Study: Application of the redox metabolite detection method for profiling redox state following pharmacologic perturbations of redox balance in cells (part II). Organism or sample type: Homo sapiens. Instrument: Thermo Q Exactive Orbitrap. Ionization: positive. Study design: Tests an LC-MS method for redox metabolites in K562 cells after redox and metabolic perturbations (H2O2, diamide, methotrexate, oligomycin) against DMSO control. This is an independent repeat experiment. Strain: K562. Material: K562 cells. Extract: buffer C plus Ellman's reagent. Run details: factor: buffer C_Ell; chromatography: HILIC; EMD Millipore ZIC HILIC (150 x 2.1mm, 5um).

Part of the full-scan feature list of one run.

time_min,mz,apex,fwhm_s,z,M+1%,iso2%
5.85,176.066,4.4e5,15,-,-,-
5.85,118.120,3.1e5,6,-,-,-
5.85,288.191,2.5e5,24,-,-,-
5.85,228.232,2.0e5,233,-,-,-
5.85,782.566,1.4e5,60,-,-,-
5.85,630.953,1.3e5,24,-,-,-
5.85,263.076,1.3e5,15,-,-,-
5.85,159.117,1.2e5,37,-,-,-
5.85,179.106,1.1e5,104,-,-,-
5.85,252.101,1.1e5,17,-,-,-
5.85,721.592,1.0e5,13,-,-,-
5.85,231.097,9.9e4,17,-,-,-
5.85,116.107,9.7e4,75,-,-,-
5.85,100.112,9.3e4,9,-,-,-
5.85,234.185,9.1e4,32,-,-,-
5.85,100.076,6.9e4,15,-,-,-
5.88,652.030,2.2e5,60,-,-,-
5.88,131.162,2.0e5,58,-,-,-
5.88,257.147,1.5e5,15,-,-,-
5.88,176.092,1.1e5,22,-,-,-
5.88,374.062,8.8e4,36,-,-,-
5.88,420.956,8.3e4,11,-,-,-
5.88,282.221,7.8e4,35,-,-,-
5.88,446.347,6.1e4,9,-,-,-
5.88,394.352,5.7e4,9,-,-,-
5.92,248.149,9.4e5,19,-,-,-
5.92,118.092,6.6e5,9,-,-,-
5.92,356.279,2.2e5,237,-,-,-
5.92,118.072,2.2e5,11,-,-,-
5.92,158.096,1.1e5,11,-,-,-
5.92,121.039,7.5e4,19,-,-,-
5.96,118.052,2.9e5,9,-,-,-
5.96,118.059,8.1e4,9,-,-,-
5.96,344.227,7.8e4,35,-,-,-
5.96,204.087,7.2e4,11,-,-,-
5.96,74.060,4.7e4,11,-,-,-
5.99,258.108,1.2e5,19,-,-,-
5.99,126.066,8.5e4,22,-,-,-
5.99,146.081,6.9e4,17,-,-,-
5.99,526.430,6.6e4,9,-,-,-
